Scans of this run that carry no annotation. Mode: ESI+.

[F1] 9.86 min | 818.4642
m/z 381.300, 999; 815.507, 864; 815.581, 842; 531.191, 830; 411.219, 819; 816.507, 819; 432.199, 786; 436.961, 786; 409.221, 763; 398.204, 741; 475.191, 696; 343.182, 673; 431.179, 662; 442.146, 651; 439.200, 640; 344.253, 629; 378.273, 629; 802.338, 606; 303.090, 595; 366.259, 584; 226.959, 561; 318.186, 561; 428.201, 561; 281.159, 550; 663.219, 550; 714.320, 550; 97.006, 539; 427.243, 528

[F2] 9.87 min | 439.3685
m/z 437.232, 999; 436.206, 291; 123.120, 254; 423.354, 239; 137.127, 225; 161.096, 220; 295.235, 218; 280.120, 210; 149.091, 189; 205.158, 178; 235.205, 173; 163.140, 160; 272.205, 160; 341.287, 155; 197.134, 152; 436.745, 149; 180.069, 144; 314.257, 142; 379.233, 142; 127.154, 139; 207.182, 139; 232.100, 139; 273.249, 139; 135.118, 136; 219.142, 136; 263.169, 136; 107.085, 134; 189.170, 134

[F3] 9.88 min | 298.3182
m/z 289.104, 999; 184.912, 863; 278.168, 847; 245.039, 830; 275.253, 812; 247.227, 796; 277.164, 779; 183.139, 745; 229.221, 745; 175.149, 728; 251.203, 728; 257.248, 694; 296.175, 660; 183.169, 610; 281.196, 610

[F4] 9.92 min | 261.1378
m/z 123.967, 999; 129.069, 999; 200.164, 814; 259.107, 777; 235.899, 758; 124.959, 740; 243.084, 722; 150.085, 666

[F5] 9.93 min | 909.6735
m/z 475.166, 999; 226.953, 715; 476.194, 625; 907.563, 593; 906.448, 569; 634.867, 528; 555.271, 471; 771.523, 463; 404.346, 439; 171.050, 414; 467.306, 406; 246.127, 398; 311.309, 398; 474.202, 398; 499.302, 398; 327.183, 390; 480.365, 390; 866.570, 390; 287.945, 374; 248.148, 366; 523.608, 366; 555.214, 366; 199.981, 358; 241.193, 358; 354.072, 358; 418.277, 358; 487.314, 358; 519.388, 358

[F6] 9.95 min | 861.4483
m/z 474.165, 999; 473.175, 970; 859.550, 970; 408.211, 749; 796.765, 749; 475.178, 730; 441.325, 701; 411.231, 692; 859.412, 673; 477.200, 615; 140.108, 605; 286.222, 528; 271.191, 509; 145.068, 490; 369.089, 490; 318.869, 480; 509.169, 480; 515.826, 480; 431.307, 471; 445.112, 471; 313.270, 461; 407.210, 461; 115.081, 451; 544.350, 442; 181.938, 432; 226.947, 432; 380.311, 432; 453.296, 432

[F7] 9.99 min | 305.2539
m/z 303.146, 999; 303.190, 984; 303.111, 925; 303.214, 852; 219.979, 808; 111.116, 749; 107.050, 735; 163.059, 735; 149.025, 588; 169.104, 573; 161.126, 558; 241.866, 558; 247.136, 544; 212.239, 529

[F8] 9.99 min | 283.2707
m/z 219.211, 999; 237.220, 842; 135.118, 560; 220.214, 250; 163.150, 247; 121.101, 238; 149.132, 180; 238.223, 172; 125.098, 157; 153.131, 145; 123.119, 128; 137.135, 122; 167.143, 116; 97.068, 105; 95.085, 101; 178.170, 101; 111.078, 96; 227.197, 85; 105.074, 83; 199.983, 76; 171.139, 71; 97.103, 70; 182.160, 70; 143.135, 69; 139.114, 66; 239.237, 66; 219.177, 65; 111.117, 63

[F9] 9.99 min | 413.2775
m/z 410.469, 999; 301.140, 691; 397.343, 657; 411.484, 577; 410.384, 490; 238.727, 449; 106.083, 436; 371.149, 416; 270.193, 382; 189.018, 356; 137.130, 342; 246.149, 342; 410.219, 329; 149.099, 322; 105.073, 315; 334.317, 315; 396.328, 315; 175.115, 309; 411.089, 309; 279.883, 302; 297.272, 302; 265.112, 295; 281.139, 295; 177.163, 288; 271.240, 288; 383.947, 288; 161.131, 282; 411.235, 282

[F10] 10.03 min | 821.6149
m/z 226.953, 999; 522.602, 818; 302.235, 674; 324.177, 662; 260.944, 650; 818.548, 650; 267.118, 614; 272.198, 602; 318.173, 602; 345.237, 602; 467.286, 602; 817.486, 590; 200.952, 578; 274.145, 578; 502.890, 578; 245.054, 565; 605.353, 565; 412.830, 554; 275.091, 542; 280.086, 529; 549.267, 529; 753.495, 529; 819.430, 529; 362.939, 517; 817.442, 517; 302.127, 505; 332.228, 505; 686.833, 505

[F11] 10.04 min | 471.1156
m/z 116.053, 999; 268.026, 965; 172.119, 943; 226.952, 931; 207.136, 807; 180.155, 670; 212.237, 670; 419.758, 670; 441.250, 636; 469.301, 625; 265.967, 591; 118.048, 579; 429.313, 579; 468.797, 579; 173.111, 545; 315.195, 545; 343.103, 534; 469.219, 534; 191.140, 522; 327.210, 500; 431.303, 500; 200.951, 477; 339.033, 465; 449.285, 454; 468.369, 454; 287.141, 420; 403.129, 420; 452.326, 420

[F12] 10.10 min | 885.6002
m/z 495.301, 999; 413.266, 393; 496.304, 361; 414.269, 151; 497.308, 98; 301.144, 43; 226.953, 34; 415.276, 32; 362.923, 31; 498.904, 30; 591.263, 24; 158.968, 20; 494.349, 19; 803.555, 15; 882.785, 14; 473.104, 14; 497.355, 13; 475.108, 13; 498.236, 12; 522.239, 12; 317.138, 12; 493.342, 12; 493.747, 11; 882.592, 11; 496.533, 11; 429.237, 11; 513.314, 11; 248.157, 11

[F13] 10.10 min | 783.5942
m/z 393.298, 999; 413.267, 459; 394.305, 301; 414.269, 171; 397.288, 28; 419.243, 27; 395.311, 26; 781.525, 26; 451.212, 26; 316.129, 25; 395.145, 25; 415.278, 24; 780.543, 24; 301.143, 22; 190.025, 21; 199.065, 21; 297.104, 20; 304.262, 20; 258.987, 20; 366.191, 20; 539.145, 20; 309.094, 19; 424.111, 19; 470.242, 19; 161.083, 18; 198.047, 18; 314.247, 18; 434.322, 18

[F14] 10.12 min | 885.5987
m/z 495.298, 999; 413.266, 559; 496.303, 365; 414.270, 128; 362.922, 82; 498.894, 82; 301.140, 71; 226.951, 61; 591.263, 59; 158.963, 58; 883.531, 56; 497.311, 51; 496.544, 45; 511.237, 44; 608.248, 41; 499.385, 39; 219.092, 33; 494.384, 33; 496.451, 32; 156.078, 31; 222.990, 31; 497.367, 31; 493.213, 30; 493.335, 30; 513.245, 30; 803.553, 30; 292.136, 29; 410.268, 29

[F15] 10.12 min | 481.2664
m/z 413.266, 999; 414.271, 326; 481.263, 114; 301.137, 89; 415.271, 68; 149.024, 41; 189.017, 37; 306.327, 29; 405.715, 26; 435.370, 26; 413.440, 25; 342.272, 25; 382.133, 24; 423.383, 24; 153.115, 23; 238.129, 23; 413.955, 23; 416.284, 23; 413.045, 22; 463.318, 22; 278.033, 21; 346.015, 21; 258.777, 20; 417.346, 20; 265.966, 20; 431.284, 20; 432.275, 20; 302.153, 19

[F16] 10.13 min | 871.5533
m/z 413.269, 999; 414.272, 298; 481.256, 132; 301.146, 54; 482.253, 45; 483.319, 45; 415.274, 38; 481.315, 36; 803.546, 32; 362.929, 29; 416.278, 28; 189.011, 27; 411.261, 25; 479.334, 24; 137.066, 22; 803.494, 21; 804.536, 21; 413.386, 20; 136.117, 20; 541.191, 19; 624.383, 19; 476.107, 18; 481.363, 18; 138.046, 18; 315.186, 18; 671.454, 18; 804.594, 18; 172.049, 17

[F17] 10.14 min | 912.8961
m/z 522.599, 999; 523.602, 532; 413.271, 119; 524.610, 99; 525.637, 52; 278.100, 45; 522.363, 45; 573.353, 43; 418.995, 38; 910.658, 38; 413.316, 37; 475.244, 37; 910.524, 37; 333.126, 36; 387.269, 36; 386.189, 32; 452.382, 32; 496.302, 32; 577.390, 32; 364.253, 31; 419.215, 31; 465.909, 31; 477.376, 31; 246.943, 31; 281.080, 31; 361.199, 31; 572.910, 30; 314.975, 29

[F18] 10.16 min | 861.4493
m/z 475.188, 999; 477.195, 291; 409.229, 267; 859.548, 266; 476.187, 230; 410.235, 198; 859.516, 135; 443.216, 134; 441.212, 118; 244.167, 117; 226.943, 114; 278.103, 96; 158.971, 84; 474.191, 82; 137.072, 73; 270.976, 72; 274.153, 72; 451.200, 70; 469.302, 70; 441.276, 68; 317.117, 66; 245.168, 65; 411.328, 65; 430.932, 65; 387.244, 63; 157.099, 62; 249.136, 62; 258.191, 62

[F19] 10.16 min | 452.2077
m/z 413.266, 999; 450.184, 376; 138.037, 293; 263.157, 198; 385.233, 178; 414.272, 176; 387.247, 140; 125.030, 116; 278.103, 116; 206.101, 105; 165.057, 88; 246.128, 82; 189.020, 81; 252.091, 75; 386.239, 75; 256.263, 74; 449.370, 73; 251.165, 71; 431.281, 71; 164.053, 69; 415.272, 67; 221.093, 66; 220.114, 61; 419.279, 61; 361.134, 58; 177.074, 55; 181.086, 55; 253.083, 54

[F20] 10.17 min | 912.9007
m/z 522.598, 999; 523.597, 451; 524.612, 161; 909.627, 146; 129.990, 90; 439.852, 88; 319.164, 83; 222.147, 81; 448.915, 81; 521.272, 81; 523.418, 81; 699.294, 81; 511.583, 78; 589.846, 78; 414.271, 76; 526.499, 76; 667.417, 75; 906.840, 75; 93.071, 73; 112.126, 72; 485.243, 72; 560.274, 72; 603.320, 72; 226.943, 70; 275.128, 70; 437.877, 70; 457.287, 70; 522.368, 70

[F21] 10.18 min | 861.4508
m/z 475.189, 999; 409.231, 422; 476.191, 267; 477.187, 203; 226.957, 114; 410.228, 109; 443.214, 108; 244.170, 81; 413.279, 72; 859.535, 70; 278.101, 62; 411.236, 58; 478.193, 55; 412.214, 46

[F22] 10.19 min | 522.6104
m/z 130.157, 999; 488.335, 724; 519.361, 699; 368.991, 662; 228.235, 649; 486.787, 637; 233.123, 624; 520.427, 612; 270.317, 599; 451.253, 587; 184.880, 574; 110.094, 549; 503.395, 537; 207.128, 524; 248.145, 524; 211.054, 512; 212.015, 512; 223.053, 512; 372.250, 512; 381.290, 512; 418.383, 512; 520.572, 512; 195.094, 487; 433.222, 474; 451.384, 474; 520.375, 474; 225.039, 462; 227.124, 462

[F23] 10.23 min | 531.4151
m/z 529.322, 999; 529.397, 788; 130.158, 546; 188.110, 461; 529.262, 461; 226.952, 453; 496.818, 445; 202.121, 437; 253.259, 437; 308.957, 429; 181.085, 414; 463.217, 406; 141.081, 398; 152.994, 382; 359.271, 382; 270.968, 375; 363.199, 375; 494.276, 375; 179.165, 359; 457.322, 359; 466.361, 351; 520.280, 343; 522.351, 343; 243.949, 336; 395.274, 328; 421.132, 328; 481.698, 328; 510.133, 328

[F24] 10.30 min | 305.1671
m/z 303.100, 999; 303.192, 458; 234.891, 403; 181.082, 385; 303.045, 367; 285.112, 358

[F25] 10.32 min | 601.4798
m/z 598.388, 999; 337.284, 914; 181.088, 900; 226.946, 900; 362.912, 886; 265.971, 830; 558.519, 830; 320.295, 816; 425.722, 816; 599.427, 802; 386.234, 759; 517.254, 759; 122.102, 746; 300.253, 746; 117.089, 731; 405.189, 689; 371.263, 675; 599.331, 675; 125.030, 647; 550.260, 647; 111.999, 633; 158.963, 633; 167.115, 619; 370.692, 619; 563.881, 619; 532.352, 605; 333.960, 591; 465.233, 591

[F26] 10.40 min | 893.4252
m/z 475.188, 999; 441.206, 766; 409.227, 719; 474.182, 458; 410.223, 439; 476.187, 387; 226.952, 340; 523.385, 332; 367.177, 316; 507.160, 316; 423.192, 276; 395.219, 269; 692.842, 261; 396.228, 253; 473.205, 245; 477.186, 245; 294.145, 241; 263.160, 221; 889.736, 221; 890.966, 217; 190.122, 201; 200.947, 201; 277.127, 197; 246.139, 194; 891.519, 194; 493.269, 190; 503.385, 190; 783.347, 190

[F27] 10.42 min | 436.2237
m/z 138.038, 999; 206.097, 988; 263.154, 494; 139.043, 457; 220.125, 425; 388.265, 425; 246.125, 415; 221.116, 409; 219.107, 393; 279.109, 377; 152.112, 361; 194.101, 351; 249.142, 351; 204.098, 340; 195.118, 335; 152.052, 329; 142.128, 308; 109.108, 303; 433.249, 297; 149.027, 292; 181.091, 292; 238.125, 292; 387.247, 292; 299.165, 282; 248.147, 276; 170.099, 271; 280.108, 271; 179.076, 266

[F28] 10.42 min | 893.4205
m/z 475.188, 999; 409.223, 225; 474.180, 218; 263.154, 191; 476.192, 189; 477.191, 183; 410.225, 180; 889.543, 178; 395.205, 169; 507.165, 165; 441.203, 156; 362.930, 154; 506.990, 141; 423.185, 134; 158.967, 132; 132.990, 130; 489.219, 128; 407.220, 123; 423.218, 117; 443.214, 117; 150.133, 110; 401.211, 110; 412.245, 110; 829.310, 110; 581.410, 108; 243.211, 106; 226.952, 103; 412.212, 103

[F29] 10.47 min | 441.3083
m/z 439.241, 999; 438.772, 984; 371.164, 969; 439.276, 850; 255.929, 820; 107.081, 805; 239.198, 790; 232.095, 746; 262.902, 731; 137.096, 701; 176.027, 656; 438.252, 641; 439.164, 641; 406.224, 611; 439.510, 611; 401.307, 596; 211.161, 582; 421.232, 582; 316.175, 567; 363.326, 537; 189.014, 522

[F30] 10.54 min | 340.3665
m/z 135.007, 999; 301.223, 999; 326.171, 922; 338.363, 865; 319.054, 845; 338.260, 749; 327.200, 711; 337.131, 691; 338.146, 653

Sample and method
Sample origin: Cyanobacteria
MS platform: maXis
Preparation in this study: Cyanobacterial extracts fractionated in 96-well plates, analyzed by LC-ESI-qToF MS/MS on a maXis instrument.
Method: LC-ESI-qToF MS/MS, maXis
Dataset: Cyanobacteria
